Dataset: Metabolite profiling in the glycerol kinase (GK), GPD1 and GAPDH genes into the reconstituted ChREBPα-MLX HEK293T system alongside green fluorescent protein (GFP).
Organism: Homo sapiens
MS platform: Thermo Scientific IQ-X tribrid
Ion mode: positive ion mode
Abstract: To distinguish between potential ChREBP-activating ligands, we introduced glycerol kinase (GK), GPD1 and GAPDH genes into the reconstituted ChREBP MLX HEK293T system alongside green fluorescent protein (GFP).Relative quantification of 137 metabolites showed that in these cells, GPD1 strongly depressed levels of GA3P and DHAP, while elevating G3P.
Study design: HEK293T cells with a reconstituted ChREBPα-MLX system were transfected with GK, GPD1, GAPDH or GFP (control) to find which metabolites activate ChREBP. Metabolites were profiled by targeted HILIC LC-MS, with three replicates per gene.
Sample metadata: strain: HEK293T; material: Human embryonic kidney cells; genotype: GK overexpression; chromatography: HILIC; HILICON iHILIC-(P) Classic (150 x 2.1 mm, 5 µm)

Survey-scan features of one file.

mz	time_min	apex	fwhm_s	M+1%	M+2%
582.709	15.22	3.2e4	8	-	-
302.810	15.22	3.0e4	10	-	-
232.842	15.25	4.3e5	10	-	-
314.788	15.25	4.0e5	10	-	-
354.781	15.25	3.4e5	10	-	-
276.832	15.25	2.5e5	11	-	-
316.786	15.25	1.4e5	10	-	-
356.779	15.25	1.3e5	10	-	-
398.771	15.25	1.2e5	10	-	-
370.755	15.25	1.1e5	10	-	-
138.920	15.25	1.1e5	14	-	-
436.726	15.25	1.0e5	10	-	-
376.789	15.25	8.1e4	10	-	-
278.830	15.25	7.1e4	11	-	-
558.665	15.25	7.0e4	10	-	-
520.709	15.25	6.8e4	8	-	-
180.872	15.25	6.6e4	11	-	-
460.771	15.25	5.5e4	10	-	-
560.727	15.25	5.1e4	10	-	-
498.727	15.25	4.9e4	10	-	-
414.744	15.25	4.8e4	10	-	-
438.725	15.25	3.9e4	8	-	-
560.663	15.25	3.7e4	10	-	-
622.728	15.25	3.6e4	10	-	-
492.693	15.25	3.5e4	8	-	-
574.639	15.25	3.3e4	10	-	-
536.682	15.25	3.0e4	10	-	-
338.832	15.25	3.0e4	10	-	-
234.840	15.27	1.1e5	10	-	-
94.932	15.27	5.1e4	8	-	-
372.753	15.27	4.1e4	10	-	-
103.087	15.41	6.0e4	12	-	-
87.092	15.41	3.9e4	15	-	-
184.073	15.47	6.7e5	5	-	-
162.113	15.47	5.5e5	8	-	-
90.055	15.47	4.0e5	36	-	-
147.077	15.47	2.6e5	11	-	-
90.091	15.47	2.5e5	160	4	-
104.107	15.47	2.3e5	156	6	-
144.982	15.47	2.0e5	156	5	46
129.066	15.47	1.6e5	37	-	-
184.920	15.47	1.6e5	19	-	-
287.244	15.47	1.2e5	23	19	-
147.113	15.47	1.0e5	156	-	-
130.050	15.47	1.0e5	15	-	-
146.118	15.47	1.0e5	11	-	-
156.077	15.47	7.7e4	15	-	-
111.055	15.47	7.3e4	156	-	-
114.068	15.47	6.5e4	11	-	-
100.076	15.47	5.8e4	156	-	-
97.040	15.47	4.4e4	156	-	-
102.066	15.47	4.4e4	160	-	-
121.966	15.47	4.3e4	123	-	-
84.044	15.47	4.2e4	159	-	-
109.076	15.47	3.9e4	160	-	-
116.073	15.47	3.9e4	11	-	-
131.118	15.47	3.9e4	160	-	-
113.107	15.47	3.6e4	147	-	-
102.091	15.47	3.4e4	160	-	-
143.082	15.47	3.4e4	157	-	-
150.055	15.47	3.3e4	154	-	-
97.076	15.47	3.1e4	160	-	-
155.082	15.47	3.0e4	156	-	-
128.954	15.52	3.5e5	11	-	-
250.892	15.52	8.4e4	19	-	-
306.859	15.52	5.8e4	29	-	-
290.885	15.52	4.2e4	18	-	-
158.154	15.55	9.3e4	157	-	-
102.055	15.55	6.2e4	156	-	-
70.065	15.55	5.0e4	156	-	-
111.092	15.55	4.0e4	164	-	-
115.123	15.55	3.1e4	156	-	-
136.062	15.57	4.7e5	156	6	5
171.138	15.57	1.9e5	156	-	-
88.076	15.57	1.5e5	156	-	-
74.060	15.57	8.7e4	159	-	-
72.081	15.57	7.4e4	156	-	-
81.045	15.57	6.6e4	160	-	-
117.066	15.57	5.1e4	157	-	-
218.187	15.57	5.1e4	47	-	-
168.066	15.57	4.7e4	156	-	-
207.124	15.57	3.3e4	128	-	-
167.082	15.57	3.0e4	156	-	-
199.181	15.60	3.8e5	156	11	-
268.104	15.60	2.7e5	160	-	-
289.238	15.60	2.4e5	156	17	-
208.170	15.60	1.8e5	156	-	-
128.071	15.60	1.7e5	156	7	-
83.060	15.60	1.7e5	159	5	-
132.102	15.60	1.4e5	162	8	-
202.180	15.60	1.1e5	156	-	-
125.071	15.60	1.1e5	156	6	-
371.316	15.60	1.0e5	156	23	-
279.094	15.60	8.3e4	156	17	-
166.086	15.60	8.1e4	156	9	-
100.112	15.60	8.0e4	154	-	-
306.264	15.60	7.0e4	156	18	-
310.202	15.60	6.9e4	154	-	-
84.081	15.60	6.7e4	156	-	-
86.060	15.60	6.6e4	156	-	-
226.144	15.60	5.4e4	154	-	-
96.045	15.60	5.2e4	156	-	-
172.116	15.60	4.9e4	154	-	-
226.181	15.60	4.3e4	154	-	-
195.123	15.60	4.1e4	156	-	-
124.059	15.60	3.9e4	156	-	-
141.066	15.60	3.6e4	156	-	-
132.066	15.60	3.6e4	154	-	-
88.022	15.60	3.3e4	159	-	-
125.107	15.60	3.2e4	159	-	-
185.092	15.60	3.2e4	156	-	-
112.051	15.60	3.1e4	156	-	-
168.946	15.68	8.0e4	6	-	-
234.918	15.68	5.4e4	26	-	-
123.055	15.84	6.3e5	156	-	-
104.071	15.84	3.6e5	154	-	-
162.113	15.84	3.2e5	8	-	-
120.066	15.84	2.4e5	156	-	-
102.128	15.84	2.3e5	156	6	-
146.165	15.84	1.7e5	156	-	-
99.055	15.84	1.5e5	156	-	-
258.110	15.84	1.2e5	8	-	-
95.060	15.84	1.1e5	156	7	-
212.165	15.84	1.1e5	154	-	-
194.118	15.84	1.1e5	156	-	-
250.082	15.84	8.8e4	66	-	-
112.087	15.84	8.2e4	156	-	-
130.086	15.84	7.1e4	156	-	-
308.092	15.84	6.6e4	154	-	-
152.022	15.84	6.6e4	154	-	-
187.127	15.84	6.6e4	156	-	-
146.118	15.84	6.6e4	8	-	-
234.077	15.84	6.3e4	87	-	-
86.097	15.84	5.6e4	160	-	-
126.055	15.84	5.4e4	156	-	-
163.133	15.84	5.1e4	156	-	-
247.094	15.84	5.1e4	146	-	-
113.071	15.84	4.6e4	160	-	-
155.154	15.84	4.6e4	160	-	-
127.087	15.84	4.4e4	160	-	-
146.081	15.84	4.1e4	156	-	-
117.102	15.84	3.4e4	156	-	-
120.102	15.84	3.2e4	117	-	-
247.167	15.84	3.2e4	156	-	-
209.165	15.84	3.2e4	154	-	-
87.044	15.84	3.1e4	156	-	-
269.108	15.84	3.1e4	156	-	-
173.092	15.84	3.1e4	156	-	-
266.056	15.98	1.2e5	81	9	-
162.113	16.11	1.3e5	8	-	-
258.110	16.11	5.3e4	8	-	-
146.118	16.11	3.3e4	8	-	-
162.113	16.38	1.3e5	6	-	-
258.110	16.38	4.4e4	11	-	-
88.112	16.57	1.5e5	156	-	-
120.024	17.00	3.1e4	154	-	-
132.077	17.57	3.9e5	6	-	-
144.066	17.62	3.2e4	156	-	-
190.108	17.68	3.8e4	154	-	-
214.091	17.76	6.9e4	154	-	-
284.197	17.76	3.7e4	97	-	-
171.113	17.79	5.3e5	154	-	-
132.077	17.79	4.2e5	6	-	-
241.155	17.79	5.2e4	151	-	-
279.160	17.79	4.8e4	154	-	-
213.099	17.81	1.1e5	154	-	-
194.154	17.81	7.3e4	154	15	-
149.024	17.81	5.4e4	154	-	-
287.245	17.84	5.6e4	31	-	-
421.174	17.84	3.5e4	149	24	-
135.102	17.95	5.6e4	154	-	-
239.139	17.98	1.3e5	151	14	-
